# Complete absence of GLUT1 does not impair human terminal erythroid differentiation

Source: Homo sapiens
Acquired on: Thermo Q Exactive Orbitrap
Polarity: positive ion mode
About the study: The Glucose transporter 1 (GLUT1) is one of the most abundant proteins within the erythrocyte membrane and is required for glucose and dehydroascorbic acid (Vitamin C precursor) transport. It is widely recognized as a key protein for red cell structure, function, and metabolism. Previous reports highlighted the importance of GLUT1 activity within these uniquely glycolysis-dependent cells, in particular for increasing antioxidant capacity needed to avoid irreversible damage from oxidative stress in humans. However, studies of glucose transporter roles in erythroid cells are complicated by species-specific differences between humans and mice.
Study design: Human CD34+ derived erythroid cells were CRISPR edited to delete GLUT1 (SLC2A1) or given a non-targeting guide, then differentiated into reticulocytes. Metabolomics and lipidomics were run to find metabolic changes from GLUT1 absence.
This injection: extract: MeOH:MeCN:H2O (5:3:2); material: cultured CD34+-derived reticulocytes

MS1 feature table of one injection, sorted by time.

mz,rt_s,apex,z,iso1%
118.0653,111,2.0e5,-,-
247.0470,111,1.8e5,-,-
331.2084,111,1.6e5,-,-
217.1068,111,1.1e5,-,-
286.0731,111,1.0e5,-,-
267.1572,111,8.4e4,-,-
288.0734,111,7.3e4,-,-
178.9905,111,7.3e4,-,-
276.0443,111,6.5e4,-,-
197.1171,111,6.0e4,-,-
132.5312,111,5.9e4,-,-
193.1222,111,5.7e4,-,-
69.9945,111,5.6e4,-,-
239.0888,111,4.9e4,-,-
225.1484,111,4.8e4,-,-
139.0753,111,4.4e4,-,-
207.1377,111,4.4e4,-,-
100.9572,111,4.3e4,-,-
169.9772,111,3.5e4,-,-
432.3938,111,3.5e4,-,-
307.1512,111,3.4e4,-,-
142.1224,111,3.2e4,-,-
92.0375,111,3.0e4,-,-
380.2553,111,2.9e4,-,-
157.9884,111,2.5e4,-,-
160.9835,111,2.5e4,-,-
813.5461,111,2.3e4,-,-
104.1073,111,1.8e4,-,-
145.1222,112,2.5e5,-,-
146.0599,112,2.3e5,-,-
185.1143,112,2.1e5,-,-
166.0861,112,1.4e5,-,-
107.0706,112,1.4e5,-,-
142.0511,112,1.3e5,-,-
67.0551,112,1.2e5,-,-
107.0859,112,1.0e5,-,-
212.1642,112,1.0e5,-,-
328.2476,112,7.5e4,-,-
89.0603,112,7.5e4,-,-
235.0179,112,6.8e4,-,-
331.1282,112,5.5e4,-,-
249.0425,112,5.4e4,-,-
137.9641,112,3.4e4,-,-
130.0863,112,3.0e4,-,-
142.9835,112,2.3e4,-,-
259.0161,112,1.7e5,-,-
261.0164,112,1.5e5,-,-
367.2086,112,1.5e5,-,-
217.9896,112,1.2e5,-,-
255.1124,112,1.2e5,-,-
196.0966,112,1.0e5,-,-
180.0652,112,9.5e4,-,-
327.2159,112,8.8e4,-,-
186.2214,112,6.3e4,-,-
316.2478,112,4.3e4,-,-
112.5183,112,4.2e4,-,-
151.0964,112,3.6e4,-,-
97.0765,112,3.1e4,-,-
109.5243,112,2.1e4,-,-
207.1588,113,1.8e5,-,-
113.0170,113,1.7e5,-,-
131.5335,113,1.6e5,-,-
112.5199,113,9.4e4,-,-
167.1067,113,6.8e4,-,-
275.1958,113,3.4e4,-,-
207.0988,113,3.3e4,-,-
221.1532,113,2.7e4,-,-
224.9878,113,2.0e4,-,-
183.0779,113,2.4e5,-,-
528.1792,113,2.0e5,1,25
353.1160,113,1.4e5,-,-
140.0681,113,1.3e5,-,-
149.0596,113,1.2e5,-,-
165.9908,113,1.2e5,-,-
159.0651,113,1.0e5,-,-
233.0781,113,1.0e5,-,-
99.0142,113,8.6e4,-,-
217.0809,113,7.6e4,-,-
268.0626,113,6.4e4,-,-
550.1611,113,4.7e4,-,-
270.0629,113,4.3e4,-,-
293.1726,113,4.2e4,-,-
213.1846,113,3.3e4,-,-
108.5179,113,2.7e4,-,-
357.2451,113,2.5e4,-,-
82.9456,113,2.4e4,-,-
544.3371,113,2.0e4,-,-
216.1956,113,2.6e5,-,-
341.1953,113,2.5e5,-,-
285.1328,113,2.2e5,-,-
363.1770,113,2.0e5,-,-
357.0873,113,1.7e5,-,-
267.1223,113,1.5e5,-,-
195.1014,113,1.5e5,-,-
145.1041,113,1.2e5,-,-
238.1774,113,1.2e5,-,-
213.1121,113,1.2e5,-,-
235.0937,113,1.1e5,-,-
183.1378,113,1.1e5,-,-
163.9903,113,1.1e5,-,-
